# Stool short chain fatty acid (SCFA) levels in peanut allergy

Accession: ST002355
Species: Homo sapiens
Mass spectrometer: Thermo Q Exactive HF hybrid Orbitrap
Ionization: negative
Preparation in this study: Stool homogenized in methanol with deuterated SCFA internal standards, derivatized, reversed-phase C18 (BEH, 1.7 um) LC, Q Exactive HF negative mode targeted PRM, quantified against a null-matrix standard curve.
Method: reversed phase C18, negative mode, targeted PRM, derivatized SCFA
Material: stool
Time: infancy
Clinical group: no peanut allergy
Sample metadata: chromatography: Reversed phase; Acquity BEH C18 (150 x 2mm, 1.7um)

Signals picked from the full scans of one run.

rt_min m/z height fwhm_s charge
5.74 372.9024 1.2e4 4 -
5.74 456.0736 1.0e4 2 -
5.74 373.9812 1.0e4 4 -
5.74 366.9888 9.3e3 2 -
5.75 292.0247 2.5e4 6 -
5.75 172.0972 1.7e4 13 -
5.75 150.0187 1.5e4 5 -
5.75 273.0922 1.4e4 5 -
5.75 183.0267 1.0e4 2 -
5.75 174.9965 9.7e3 5 -
5.75 176.0458 2.0e4 5 -
5.75 232.0461 2.0e4 5 -
5.75 252.9966 1.6e4 8 -
5.75 288.9005 1.4e4 26 -
5.75 185.9155 1.2e4 3 -
5.76 310.0626 2.4e4 7 -
5.76 477.9735 1.7e4 7 -
5.76 315.0119 1.6e4 5 -
5.76 257.9190 1.4e4 4 -
5.76 222.9108 1.3e4 8 -
5.76 196.3430 2.0e4 3 -
5.76 410.9893 2.0e4 7 -
5.76 197.8114 1.9e4 4 -
5.76 396.1626 1.3e4 5 -
5.76 430.1142 1.0e4 4 -
5.76 180.9293 9.2e3 8 -
5.77 295.9822 2.7e4 6 -
5.77 300.9766 2.4e4 5 -
5.77 305.0034 2.2e4 6 -
5.77 153.0629 1.8e4 4 -
5.77 305.9937 1.8e4 5 -
5.77 234.0494 1.7e4 5 -
5.77 227.0381 1.4e4 3 -
5.77 188.8872 1.4e4 5 -
5.77 293.9536 2.4e4 5 -
5.77 200.0826 2.4e4 6 -
5.77 231.0306 1.5e4 2 -
5.77 297.9777 1.4e4 5 -
5.77 275.9062 1.0e4 2 -
5.77 327.9213 9.1e3 5 -
5.78 490.0895 2.5e4 2 -
5.78 200.1652 2.0e4 2 -
5.78 398.1052 1.9e4 2 -
5.78 225.0073 1.7e4 3 -
5.78 266.0669 1.5e4 5 -
5.78 243.9468 1.5e4 239 -
5.78 330.8992 1.4e4 5 -
5.78 445.0518 1.2e4 4 -
5.78 407.9907 1.1e4 5 -
5.78 291.9514 1.1e4 5 -
5.78 214.8788 2.0e4 6 -
5.78 458.1084 1.9e4 3 -
5.78 311.1660 1.8e4 6 -
5.78 302.9749 1.5e4 4 -
5.78 181.0803 1.4e4 5 -
5.78 254.9264 1.3e4 13 -
5.78 235.9903 1.3e4 15 -
5.78 282.0732 1.2e4 2 -
5.78 317.9514 1.1e4 30 -
5.78 209.8816 1.0e4 2 -
5.78 181.9370 8.6e3 27 -
5.78 289.0239 2.3e4 2 -
5.78 203.3271 2.2e4 4 -
5.78 304.9140 1.8e4 36 -
5.78 324.1202 1.7e4 5 -
5.78 200.1658 1.7e4 2 -
5.78 474.9546 1.5e4 5 -
5.78 301.9844 1.4e4 6 -
5.78 181.9466 1.3e4 11 -
5.78 206.5667 1.3e4 2 -
5.78 164.9281 1.1e4 2 -
5.79 458.0991 1.9e4 3 -
5.79 399.9573 1.6e4 5 -
5.79 486.0777 1.2e4 3 -
5.79 392.1216 2.2e4 4 -
5.79 271.0132 1.8e4 2 -
5.79 277.8768 1.7e4 3 -
5.79 328.9509 1.6e4 7 -
5.79 294.9430 1.6e4 7 -
5.79 425.0987 1.4e4 4 -
5.79 246.9363 9.6e3 3 -
5.79 368.9641 9.4e3 6 -
5.79 270.0732 9.2e3 2 -
5.80 320.0655 2.1e4 3 -
5.80 309.0476 1.9e4 6 -
5.80 474.1242 1.4e4 3 -
5.80 156.0657 1.1e4 2 -
5.80 156.9244 9.3e3 15 -
5.80 196.3430 8.6e3 1 -
5.80 370.8866 7.8e3 67 -
5.80 287.9058 1.6e4 10 -
5.80 424.8185 9.2e3 2 -
5.81 331.0979 1.6e4 3 -
5.81 190.8879 1.3e4 36 -
5.81 307.8561 1.2e4 3 -
5.81 188.2237 9.5e3 3 -
5.81 343.8933 8.2e3 3 -
5.81 219.9229 1.3e4 3 -
5.81 180.9230 1.2e4 2 -
5.81 302.8991 1.1e4 134 -
5.81 359.8713 1.1e4 3 -
5.81 323.9005 7.6e3 4 -
5.81 396.9383 7.2e3 2 -
5.81 315.8640 6.5e3 9 -
5.82 172.0971 1.5e4 2 -
5.82 222.9108 1.1e4 66 -
5.82 318.9219 1.0e4 1 -
5.82 369.9058 7.7e3 65 -
5.82 296.0889 1.2e4 3 -
5.82 191.1076 1.2e4 2 -
5.82 182.8994 1.1e4 64 -
5.82 227.9666 1.0e4 66 -
5.82 195.0122 8.2e3 2 -
5.82 228.9601 7.1e3 53 -
5.83 455.2612 1.5e4 2 -
5.83 309.8702 1.3e4 23 -
5.83 236.7589 1.2e4 3 -
5.83 157.8714 1.1e4 2 -
5.83 356.1102 1.0e4 2 -
5.83 248.8999 9.5e3 21 -
5.83 321.9037 9.1e3 8 -
5.83 266.9102 8.7e3 6 -
5.83 196.3436 6.4e3 1 -
5.83 181.9168 4.6e3 30 -
5.83 489.8713 5.0e3 16 -
5.83 382.0895 8.1e3 2 -
5.83 341.9057 4.8e3 5 -
5.83 395.9616 4.8e3 5 -
5.83 373.9053 4.2e3 3 -
5.84 234.9117 1.5e4 92 -
5.84 240.9107 1.1e4 64 -
5.84 222.9154 8.4e3 56 -
5.84 332.9322 7.5e3 3 -
5.84 401.8855 7.0e3 42 -
5.84 288.9533 5.8e3 3 -
5.84 290.8988 5.7e3 19 -
5.84 234.9340 5.6e3 13 -
5.84 283.9542 5.6e3 7 -
5.84 237.9075 5.4e3 9 -
5.84 168.9230 5.4e3 2 -
5.84 187.9338 5.4e3 4 -
5.84 186.8874 4.8e3 11 -
5.84 286.9700 4.6e3 51 -
5.84 292.9091 9.3e3 52 -
5.84 176.9223 7.3e3 64 -
5.84 244.9602 7.1e3 8 -
5.84 350.8586 6.7e3 41 -
5.84 401.1711 6.7e3 2 -
5.84 183.9125 6.2e3 9 -
5.84 222.8990 6.2e3 63 -
5.84 163.0392 5.4e3 63 -
5.84 319.9838 4.7e3 15 -
5.85 378.1059 1.1e4 3 -
5.85 225.9154 9.9e3 28 -
5.85 291.8652 8.8e3 33 -
5.85 235.8632 7.0e3 2 -
5.85 359.8528 5.6e3 27 -
5.85 342.9477 4.9e3 3 -
5.85 154.9319 4.8e3 16 -
5.85 231.8710 4.3e3 3 -
5.85 283.9294 4.1e3 4 -
5.85 420.8415 1.7e4 68 -
5.85 282.0733 8.3e3 6 -
5.85 309.8566 8.0e3 7 -
5.85 180.8122 5.9e3 5 -
5.85 355.8937 5.9e3 20 -
5.85 254.9057 5.3e3 17 -
5.85 174.9154 4.9e3 2 -
5.85 327.8593 4.2e3 2 -
5.86 186.0013 4.8e3 13 -
5.86 390.9017 4.8e3 15 -
5.86 285.9269 4.4e3 2 -
5.86 375.8441 5.5e3 61 -
5.86 291.8747 5.5e3 31 -
5.87 160.8919 1.0e4 54 -
5.87 345.8644 5.6e3 49 -
5.87 172.9290 5.3e3 33 -
5.87 298.8875 4.7e3 4 -
5.87 287.0885 4.5e3 3 -
5.87 196.8942 4.3e3 2 -
5.87 305.0642 2.8e4 6 -
5.87 250.0470 1.2e4 3 -
5.87 183.0268 7.1e3 34 -
5.87 296.8904 6.5e3 2 -
5.87 420.8599 5.2e3 33 -
5.87 209.8334 4.9e3 61 -
5.87 155.9306 4.5e3 6 -
5.88 294.9854 4.8e3 7 -
5.88 393.8497 4.4e3 8 -
5.88 334.8807 4.3e3 5 -
5.88 207.9756 4.2e3 7 -
5.88 188.9326 1.2e4 70 -
5.88 427.1836 7.9e3 3 -
5.89 187.0138 6.1e3 5 -
5.89 369.8612 5.7e3 64 -
5.89 229.9371 5.6e3 63 -
5.89 276.9222 4.2e3 8 -
5.89 227.0382 1.0e4 13 -
5.89 429.8599 8.5e3 65 -
5.89 304.9177 7.3e3 24 -
